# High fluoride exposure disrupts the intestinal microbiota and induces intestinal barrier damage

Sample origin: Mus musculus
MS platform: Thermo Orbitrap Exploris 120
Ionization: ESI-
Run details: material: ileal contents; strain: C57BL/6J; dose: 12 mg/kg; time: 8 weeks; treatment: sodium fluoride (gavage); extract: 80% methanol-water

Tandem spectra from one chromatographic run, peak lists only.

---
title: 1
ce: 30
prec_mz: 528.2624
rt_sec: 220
peak_mz: [351.0529, 352.0565, 448.1309, 528.2613]
I: [0.007, 0.018, 0.006, 1.000]

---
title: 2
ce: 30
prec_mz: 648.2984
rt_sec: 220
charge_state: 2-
peak_mz: [143.0348, 159.0297, 161.0452, 163.0612, 205.0711, 478.2488, 544.2693, 544.7713, 625.2956, 625.7971, 763.4244, 925.4807, 957.5046, 958.5073, 1027.5430, 1071.5366, 1072.5365, 1089.5457, 1090.5477, 1091.5480, 1251.5989, 1252.6000]
I: [0.020, 0.030, 0.111, 0.016, 0.019, 0.015, 0.274, 0.131, 0.325, 0.215, 0.018, 0.020, 0.133, 0.058, 0.016, 0.089, 0.044, 1.000, 0.509, 0.031, 0.144, 0.096]

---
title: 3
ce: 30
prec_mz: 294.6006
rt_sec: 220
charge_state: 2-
peak_mz: [73.2464, 75.4517, 79.9572, 80.9651, 82.9613, 96.9601, 107.2836, 122.0081, 124.0401, 129.0196, 159.1913, 189.1278, 227.3125, 253.1186, 253.6148, 254.1166, 294.6002, 457.3412, 492.2438, 508.2357, 509.2389, 510.2427]
I: [0.016, 0.019, 0.134, 1.000, 0.021, 0.042, 0.015, 0.018, 0.044, 0.020, 0.016, 0.019, 0.019, 0.134, 0.362, 0.133, 0.280, 0.016, 0.027, 0.954, 0.300, 0.045]

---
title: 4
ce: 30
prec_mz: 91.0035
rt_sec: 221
peak_mz: [44.9981]
I: [1.000]

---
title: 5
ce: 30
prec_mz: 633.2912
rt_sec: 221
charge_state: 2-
peak_mz: [139.0034, 159.0293, 161.0452, 179.0562, 221.0664, 263.0747, 529.2617, 552.2667, 552.7682, 610.2883, 610.7926, 633.2946, 763.4230, 973.4986, 974.4999, 1059.5341, 1060.5381, 1087.5359, 1088.5236, 1105.5410, 1106.5432, 1107.5436]
I: [0.022, 0.039, 0.136, 0.048, 0.072, 0.037, 0.034, 0.202, 0.122, 0.051, 0.020, 0.171, 0.025, 0.186, 0.083, 0.123, 0.062, 0.105, 0.043, 1.000, 0.538, 0.065]

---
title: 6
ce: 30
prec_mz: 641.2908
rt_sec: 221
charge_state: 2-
peak_mz: [143.0342, 159.0296, 161.0452, 179.0556, 221.0657, 537.2597, 537.7629, 552.2664, 552.7697, 618.2880, 618.7895, 619.2888, 925.4736, 943.4874, 944.4901, 1057.5179, 1058.5197, 1075.5300, 1076.5326, 1077.5262, 1237.5848, 1238.5858]
I: [0.013, 0.028, 0.117, 0.016, 0.024, 0.278, 0.163, 0.031, 0.016, 0.432, 0.254, 0.015, 0.016, 0.128, 0.059, 0.082, 0.040, 1.000, 0.494, 0.036, 0.137, 0.091]

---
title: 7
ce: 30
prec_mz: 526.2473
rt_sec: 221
peak_mz: [78.9589, 85.0295, 96.9602, 99.0090, 103.0037, 113.0241, 152.9955, 153.9987, 155.0002, 175.0245, 193.0355, 254.9812, 271.0599, 271.0982, 336.0297, 351.0537, 351.2151, 438.2701, 439.2722, 447.1289, 526.2465]
I: [0.010, 0.008, 0.008, 0.005, 0.006, 0.055, 0.051, 0.010, 0.006, 0.022, 0.005, 0.007, 0.007, 0.024, 0.006, 0.318, 0.006, 0.012, 0.014, 0.088, 1.000]

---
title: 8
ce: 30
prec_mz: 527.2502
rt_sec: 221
peak_mz: [59.0137, 75.0086, 85.0294, 95.0137, 96.9599, 99.0084, 103.0035, 113.0241, 152.9958, 175.0244, 254.9811, 271.0605, 271.0974, 336.0305, 351.0533, 351.2144, 352.0570, 429.1172, 447.1287, 448.1326, 527.2498]
I: [0.017, 0.017, 0.032, 0.010, 0.030, 0.015, 0.015, 0.190, 0.014, 0.073, 0.026, 0.019, 0.073, 0.017, 1.000, 0.058, 0.080, 0.011, 0.300, 0.037, 0.574]

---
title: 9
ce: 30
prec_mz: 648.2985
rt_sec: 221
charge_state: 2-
peak_mz: [159.0296, 161.0449, 544.2686, 544.7710, 545.2725, 625.2964, 625.7968, 626.2989, 626.8046, 957.5088, 958.5064, 959.5132, 1071.5319, 1072.5393, 1073.5334, 1089.5459, 1090.5482, 1091.5497, 1092.5553, 1251.6012, 1252.6045, 1253.6001]
I: [0.031, 0.132, 0.147, 0.264, 0.090, 0.106, 0.340, 0.140, 0.046, 0.102, 0.132, 0.050, 0.037, 0.072, 0.028, 0.512, 1.000, 0.362, 0.079, 0.065, 0.156, 0.079]

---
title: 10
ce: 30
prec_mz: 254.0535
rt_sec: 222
peak_mz: [147.0812, 148.0848, 165.0916, 166.0951, 191.1073, 192.1108, 209.1179, 210.1213, 254.0528]
I: [0.009, 0.007, 0.008, 0.006, 0.011, 0.011, 0.017, 0.019, 1.000]

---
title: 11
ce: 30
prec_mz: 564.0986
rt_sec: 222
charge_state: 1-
peak_mz: [61.9882, 237.0554, 253.0500, 254.0520, 295.0595, 519.2888, 520.2987]
I: [0.118, 0.011, 1.000, 0.020, 0.025, 0.035, 0.023]

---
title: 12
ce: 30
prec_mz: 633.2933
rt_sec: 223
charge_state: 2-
peak_mz: [143.0343, 159.0295, 161.0452, 205.0712, 253.0500, 529.2641, 529.7658, 610.2902, 610.7920, 611.2923, 633.2935, 925.4784, 927.4933, 928.4985, 1041.5267, 1042.5270, 1059.5353, 1060.5378, 1061.5355, 1105.5449, 1221.5887, 1222.5900]
I: [0.019, 0.026, 0.122, 0.023, 0.151, 0.271, 0.136, 0.354, 0.221, 0.023, 0.047, 0.023, 0.116, 0.054, 0.071, 0.042, 1.000, 0.517, 0.051, 0.032, 0.169, 0.117]

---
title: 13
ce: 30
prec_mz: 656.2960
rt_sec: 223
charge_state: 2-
peak_mz: [161.0450, 529.2656, 529.7649, 544.2695, 552.2665, 552.7741, 610.2902, 610.7926, 632.8046, 633.2933, 633.7941, 973.5021, 1059.5350, 1060.5463, 1087.5356, 1104.5640, 1105.5436, 1106.5453, 1221.5925, 1222.5897, 1267.5865, 1268.6122]
I: [0.230, 0.213, 0.115, 0.075, 0.204, 0.104, 0.664, 0.484, 0.212, 0.564, 0.283, 0.150, 0.597, 0.273, 0.098, 0.211, 1.000, 0.513, 0.122, 0.098, 0.189, 0.083]

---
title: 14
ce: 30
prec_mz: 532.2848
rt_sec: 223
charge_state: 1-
peak_mz: [59.0324, 282.0526, 283.0605, 487.1245, 532.2794]
I: [0.010, 0.017, 0.025, 0.026, 1.000]

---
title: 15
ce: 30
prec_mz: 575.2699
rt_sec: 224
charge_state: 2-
peak_mz: [131.0347, 143.0346, 159.0294, 161.0451, 471.2405, 471.7425, 552.2668, 552.7684, 811.4465, 812.4479, 925.4781, 926.4817, 943.4875, 944.4910, 945.4907, 1105.5413, 1106.5427]
I: [0.039, 0.014, 0.028, 0.124, 0.276, 0.107, 0.345, 0.178, 0.109, 0.045, 0.064, 0.030, 1.000, 0.452, 0.021, 0.215, 0.107]

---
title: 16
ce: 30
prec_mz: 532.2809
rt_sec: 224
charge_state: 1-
peak_mz: [59.0324, 282.0530, 283.0599, 487.1259, 532.2794]
I: [0.010, 0.010, 0.015, 0.014, 1.000]

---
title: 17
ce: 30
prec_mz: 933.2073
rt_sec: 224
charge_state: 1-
peak_mz: [252.0423, 253.0499, 254.0533, 269.0450, 295.0600, 431.0974]
I: [0.011, 1.000, 0.033, 0.077, 0.024, 0.027]

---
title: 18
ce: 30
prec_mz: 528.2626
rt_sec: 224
peak_mz: [352.0558, 528.2615]
I: [0.010, 1.000]

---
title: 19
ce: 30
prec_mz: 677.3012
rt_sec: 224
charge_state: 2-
peak_mz: [145.5171, 161.0452, 179.0558, 221.0663, 263.0769, 552.2663, 552.7681, 633.2922, 633.7930, 973.4982, 974.5005, 1087.5277, 1105.5411, 1106.5432, 1205.5938, 1249.5839, 1250.5859, 1291.5969, 1292.5914, 1309.6027, 1310.6063, 1311.5979]
I: [0.041, 0.033, 0.043, 0.084, 0.031, 0.120, 0.059, 0.104, 0.060, 0.081, 0.036, 0.034, 0.104, 0.062, 0.029, 0.110, 0.069, 0.040, 0.029, 1.000, 0.604, 0.053]

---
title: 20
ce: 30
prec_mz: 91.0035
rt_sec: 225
peak_mz: [44.9981]
I: [1.000]

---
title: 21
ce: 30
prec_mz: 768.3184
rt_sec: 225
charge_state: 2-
peak_mz: [161.0453, 246.1373, 268.0388, 269.0450, 270.0478, 431.0971, 432.1012, 471.2398, 471.7415, 552.2665, 552.7657, 811.4472, 925.4811, 926.4786, 943.4886, 944.4859, 1105.5411, 1106.5426, 1107.5521]
I: [0.028, 0.010, 0.044, 0.502, 0.053, 0.718, 0.104, 0.087, 0.039, 0.150, 0.068, 0.025, 0.038, 0.019, 0.283, 0.103, 1.000, 0.479, 0.033]

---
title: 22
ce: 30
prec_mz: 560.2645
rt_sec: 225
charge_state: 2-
peak_mz: [119.5060, 128.0101, 131.0347, 143.0345, 159.0293, 161.0452, 390.2129, 456.2352, 456.7369, 537.2614, 537.7629, 763.4259, 781.4347, 782.4377, 895.4645, 896.4692, 913.4771, 914.4810, 915.4848, 925.4666, 1075.5306, 1076.5328]
I: [0.012, 0.011, 0.037, 0.014, 0.026, 0.105, 0.012, 0.234, 0.103, 0.331, 0.175, 0.017, 0.096, 0.034, 0.052, 0.021, 1.000, 0.431, 0.033, 0.014, 0.237, 0.120]

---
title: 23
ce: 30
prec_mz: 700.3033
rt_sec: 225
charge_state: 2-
peak_mz: [145.5163, 161.0457, 269.0463, 552.2662, 552.7686, 624.2881, 624.7905, 633.2930, 633.7938, 654.2947, 654.8045, 973.4938, 974.5002, 1087.5295, 1088.5381, 1105.5369, 1106.5477, 1249.5919, 1250.5898, 1309.6023, 1310.6056, 1311.5941]
I: [0.059, 0.111, 0.201, 0.366, 0.203, 0.125, 0.078, 0.542, 0.355, 0.069, 0.064, 0.184, 0.103, 0.088, 0.083, 0.294, 0.134, 0.333, 0.161, 1.000, 0.637, 0.093]

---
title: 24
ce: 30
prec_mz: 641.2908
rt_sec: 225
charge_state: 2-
peak_mz: [161.0451, 179.0558, 221.0664, 263.0766, 486.2459, 521.2540, 543.2579, 552.2667, 552.7681, 553.2637, 618.2907, 618.7848, 763.4301, 955.4834, 973.4990, 974.5010, 975.4914, 1075.5333, 1105.5343, 1237.5847, 1238.5854, 1239.5928]
I: [0.011, 0.022, 0.029, 0.015, 0.027, 0.014, 0.031, 1.000, 0.542, 0.030, 0.054, 0.025, 0.013, 0.017, 0.518, 0.236, 0.012, 0.016, 0.014, 0.232, 0.133, 0.011]

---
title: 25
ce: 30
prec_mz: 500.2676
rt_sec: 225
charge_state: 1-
peak_mz: [113.0247, 500.2673]
I: [0.006, 1.000]

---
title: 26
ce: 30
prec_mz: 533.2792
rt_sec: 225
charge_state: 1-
peak_mz: [532.2803, 533.0692, 533.2808, 533.4940]
I: [0.399, 0.006, 1.000, 0.007]

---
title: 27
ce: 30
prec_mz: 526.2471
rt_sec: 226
peak_mz: [78.9589, 113.0243, 152.9955, 153.9996, 154.9999, 175.0246, 193.0339, 351.0536, 438.2702, 439.2710, 447.1294, 526.2462]
I: [0.008, 0.016, 0.058, 0.011, 0.007, 0.007, 0.009, 0.063, 0.015, 0.011, 0.016, 1.000]

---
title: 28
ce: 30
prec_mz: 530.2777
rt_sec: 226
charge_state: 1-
peak_mz: [59.0324, 67.0347, 80.9644, 133.0743, 162.0194, 343.3646]
I: [1.000, 0.066, 0.072, 0.135, 0.150, 0.058]

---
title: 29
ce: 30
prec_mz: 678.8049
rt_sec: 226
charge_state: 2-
peak_mz: [161.0454, 221.0664, 552.7684, 553.2696, 553.7676, 633.7952, 634.2968, 634.7967, 973.5004, 974.5030, 975.5054, 1088.5396, 1089.5386, 1106.5447, 1107.5461, 1108.5507, 1250.5876, 1251.5878, 1252.5862, 1310.6060, 1311.6100, 1312.6107]
I: [0.106, 0.121, 0.252, 0.356, 0.101, 0.200, 0.512, 0.157, 0.121, 0.366, 0.358, 0.107, 0.138, 0.365, 0.489, 0.157, 0.322, 0.597, 0.186, 0.406, 1.000, 0.328]

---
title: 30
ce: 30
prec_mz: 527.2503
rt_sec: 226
peak_mz: [75.0088, 78.9586, 80.9651, 85.0293, 96.9598, 103.0035, 113.0243, 152.9964, 153.9987, 154.9997, 175.0245, 193.0361, 223.0610, 271.0603, 271.0975, 350.9999, 351.0539, 352.0562, 439.2718, 447.1283, 481.3161, 527.2499]
I: [0.008, 0.008, 0.012, 0.011, 0.014, 0.009, 0.067, 0.040, 0.011, 0.012, 0.033, 0.008, 0.018, 0.016, 0.022, 0.013, 0.331, 0.025, 0.011, 0.080, 0.012, 1.000]
